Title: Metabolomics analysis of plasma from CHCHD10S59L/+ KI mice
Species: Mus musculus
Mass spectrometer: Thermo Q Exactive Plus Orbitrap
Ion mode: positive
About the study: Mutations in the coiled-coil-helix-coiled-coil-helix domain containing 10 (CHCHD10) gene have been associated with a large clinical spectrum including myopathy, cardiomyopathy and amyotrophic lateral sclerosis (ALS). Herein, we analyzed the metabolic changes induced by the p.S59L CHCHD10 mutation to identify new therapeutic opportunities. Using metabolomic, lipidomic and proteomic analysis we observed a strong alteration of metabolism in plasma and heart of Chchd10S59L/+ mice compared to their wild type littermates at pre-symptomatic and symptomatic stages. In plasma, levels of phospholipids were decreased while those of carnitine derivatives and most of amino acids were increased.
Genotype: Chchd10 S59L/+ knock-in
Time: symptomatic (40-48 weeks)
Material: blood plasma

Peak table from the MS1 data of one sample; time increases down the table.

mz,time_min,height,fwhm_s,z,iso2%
163.031,3.13,2.0e6,10,-,-
150.059,3.13,9.6e5,3,-,-
116.062,3.13,6.3e5,5,-,-
325.249,3.13,4.0e5,2,-,-
154.078,3.13,3.1e5,6,-,-
141.010,3.13,5.8e5,10,-,-
430.253,3.13,3.5e5,9,-,-
152.026,3.14,1.8e6,10,-,-
61.041,3.14,1.4e6,1,-,-
238.390,3.14,4.4e5,3,-,-
237.092,3.14,4.1e5,9,-,-
740.684,3.14,4.0e5,3,-,-
336.147,3.14,3.1e5,12,-,-
416.173,3.14,2.6e5,2,-,-
189.047,3.14,1.5e6,9,-,-
111.092,3.14,3.5e5,14,-,-
143.086,3.14,3.0e5,7,-,-
238.197,3.14,2.0e6,7,1,-
180.066,3.14,1.3e6,10,-,-
165.047,3.14,8.6e5,10,-,-
297.174,3.14,5.2e5,8,-,-
182.063,3.14,5.0e5,4,-,-
223.989,3.14,4.0e5,5,-,-
59.774,3.14,3.5e5,6,-,-
59.277,3.14,3.1e5,10,-,-
165.010,3.15,1.2e6,10,-,-
129.070,3.15,4.6e5,6,-,-
67.055,3.15,3.9e5,2,-,-
327.009,3.15,3.0e5,2,-,-
275.192,3.15,4.6e5,2,-,-
215.085,3.15,4.2e5,15,-,-
119.086,3.15,3.9e5,11,-,-
237.810,3.15,3.6e5,5,-,-
115.054,3.16,1.1e6,5,-,-
238.579,3.16,3.8e5,9,-,-
61.041,3.17,1.4e6,4,-,-
153.070,3.17,3.9e5,7,-,-
167.044,3.17,3.7e5,9,-,-
106.087,3.17,1.7e6,6,-,-
139.123,3.17,5.9e5,18,-,-
415.170,3.18,9.9e5,8,-,-
214.119,3.18,4.0e5,3,-,-
234.098,3.18,3.5e5,7,-,-
116.062,3.18,6.1e5,1,-,-
167.007,3.18,4.3e5,9,-,-
436.399,3.18,3.4e5,9,-,-
379.122,3.18,3.1e5,5,-,-
373.159,3.18,2.7e5,1,-,-
389.190,3.18,1.6e6,9,-,-
240.195,3.18,6.2e5,7,-,-
389.154,3.18,4.3e5,10,-,-
446.375,3.18,4.1e5,9,-,-
73.029,3.18,3.7e5,7,-,-
238.391,3.18,2.8e5,3,-,-
223.090,3.19,5.6e5,9,-,-
477.243,3.19,3.5e5,5,-,-
74.061,3.21,7.9e5,16,-,-
321.144,3.21,5.4e5,12,-,-
405.186,3.21,4.1e5,18,-,-
61.041,3.22,1.4e6,39,-,-
238.001,3.22,1.2e6,6,1,30
86.061,3.22,9.9e5,9,-,-
231.134,3.22,7.6e5,5,-,-
304.120,3.22,7.4e5,8,-,-
187.087,3.22,5.3e5,9,-,-
391.206,3.22,4.9e5,10,-,-
264.171,3.22,3.6e5,8,-,-
112.076,3.22,7.8e5,10,-,-
238.201,3.22,5.6e5,4,-,-
321.154,3.22,2.7e5,5,-,-
83.061,3.22,1.1e6,2,-,-
151.116,3.22,9.9e5,50,-,-
390.194,3.22,4.2e5,9,-,-
239.149,3.22,3.6e5,1,-,-
307.128,3.23,8.8e5,8,-,-
102.092,3.23,4.4e5,7,-,-
307.139,3.23,3.6e5,7,-,-
363.175,3.23,3.4e5,14,-,-
348.147,3.23,2.9e5,11,-,-
223.052,3.23,2.8e5,6,-,-
344.182,3.23,4.6e5,6,-,-
196.064,3.23,2.6e5,4,-,-
223.989,3.24,3.3e5,86,-,-
195.123,3.25,4.0e5,164,-,-
361.159,3.25,3.5e5,9,-,-
254.095,3.26,7.9e5,9,-,-
151.116,3.26,8.0e5,169,1,-
144.982,3.27,2.7e5,40,-,-
225.160,3.27,2.7e5,24,-,-
227.176,3.28,4.8e5,9,1,-
151.097,3.28,3.2e5,94,-,-
347.143,3.29,1.2e6,14,-,-
323.234,3.29,4.3e5,39,-,-
325.249,3.29,3.7e5,36,1,-
385.282,3.30,3.5e5,11,-,-
144.081,3.30,4.8e5,10,-,-
240.080,3.30,4.0e5,8,-,-
429.186,3.31,6.5e5,12,-,-
263.122,3.32,7.8e5,11,-,-
285.091,3.32,5.2e5,9,-,-
149.108,3.32,2.7e5,11,-,-
277.138,3.33,1.5e6,11,1,-
285.291,3.33,5.3e5,13,1,-
256.074,3.34,4.2e5,9,-,-
244.093,3.35,1.1e6,8,1,-
174.077,3.35,9.3e5,13,1,-
487.180,3.38,6.8e5,6,1,-
416.238,3.38,3.0e5,12,-,-
205.134,3.39,8.0e5,9,1,-
309.255,3.42,9.8e5,12,1,-
432.269,3.42,3.0e5,14,-,-
471.185,3.45,4.1e5,4,1,-
391.170,3.47,9.5e5,10,-,-
228.098,3.47,5.3e5,7,-,-
342.141,3.48,8.5e5,1,-,-
195.077,3.48,3.4e5,4,-,-
364.122,3.48,3.1e5,1,-,-
414.133,3.49,1.7e6,36,-,-
455.190,3.49,1.4e6,6,1,-
432.282,3.49,8.6e5,8,-,-
86.061,3.49,5.6e5,7,-,-
400.117,3.49,1.4e6,31,1,30
72.082,3.49,5.1e5,25,-,-
105.071,3.50,9.1e5,9,1,-
242.095,3.50,5.8e5,11,-,-
351.138,3.51,3.5e5,11,1,-
115.124,3.55,2.8e5,34,-,-
260.172,3.57,2.9e5,8,-,-
200.140,3.57,2.0e6,8,1,-
140.107,3.57,7.5e5,9,-,-
157.134,3.58,1.3e6,9,1,-
282.154,3.58,3.2e5,9,-,-
253.192,3.61,6.3e5,9,-,-
416.129,3.61,5.1e5,32,-,-
138.092,3.62,5.8e5,8,1,-
334.250,3.65,5.7e5,10,1,-
72.082,3.66,4.9e5,8,-,-
228.135,3.66,2.8e5,6,-,-
415.136,3.66,4.0e5,32,-,-
389.154,3.66,3.4e5,9,-,-
126.067,3.68,1.5e6,8,-,-
271.202,3.69,2.6e5,32,-,-
375.225,3.69,6.9e5,6,-,-
330.167,3.71,1.6e6,6,-,-
254.104,3.72,4.7e5,5,-,-
88.113,3.72,4.9e5,10,-,-
243.135,3.72,3.6e5,5,1,-
70.066,3.73,5.6e5,37,-,-
213.087,3.73,2.8e5,4,-,-
310.192,3.73,3.0e5,10,-,-
74.061,3.74,6.7e5,14,-,-
337.180,3.74,3.6e5,8,-,-
160.076,3.76,1.0e6,12,-,-
252.171,3.76,3.2e5,9,-,-
377.154,3.76,1.0e6,17,1,-
431.248,3.76,2.9e5,11,-,-
86.061,3.79,5.5e5,14,-,-
201.984,3.79,3.7e5,9,-,-
419.257,3.80,4.9e5,11,1,-
132.066,3.80,4.0e5,36,-,-
115.064,3.81,1.4e6,7,-,-
418.254,3.82,1.5e6,12,-,-
86.072,3.82,2.9e5,4,-,-
405.149,3.83,3.2e5,9,-,-
114.034,3.84,2.9e5,4,-,-
205.098,3.85,2.6e5,11,-,-
114.092,3.85,5.1e5,2,-,-
61.041,3.86,1.0e6,49,-,-
155.155,3.87,1.4e6,8,-,-
162.128,3.87,4.5e5,8,-,-
462.243,3.88,4.1e5,12,-,-
114.056,3.88,3.4e5,3,-,-
274.110,3.89,3.2e5,9,-,-
205.042,3.89,3.1e5,7,-,-
177.047,3.89,2.7e5,9,-,-
163.031,3.90,2.8e5,6,-,-
273.106,3.90,1.6e6,10,-,-
125.015,3.90,2.6e5,10,-,-
112.076,3.91,6.6e5,7,-,-
102.092,3.91,3.8e5,52,-,-
86.061,3.91,6.0e5,7,-,-
72.082,3.91,5.6e5,12,-,-
217.119,3.92,2.0e6,5,1,-
96.045,3.93,2.8e5,7,-,-
70.066,3.94,5.5e5,17,-,-
86.061,3.95,6.1e5,3,-,-
114.092,3.95,5.5e5,6,-,-
74.061,3.96,6.8e5,8,-,-
114.092,4.00,5.7e5,9,1,-
338.088,4.00,8.5e5,7,1,-
214.156,4.00,8.1e5,17,1,-
476.308,4.00,6.2e5,8,-,-
353.208,4.00,2.9e5,7,1,-
154.123,4.01,4.4e5,14,-,-
203.103,4.04,6.3e5,6,-,-
477.255,4.05,5.4e5,13,-,-
281.154,4.06,2.7e5,9,1,-
202.098,4.07,3.9e5,10,-,-
362.281,4.07,2.8e5,10,-,-
72.082,4.07,5.4e5,7,-,-
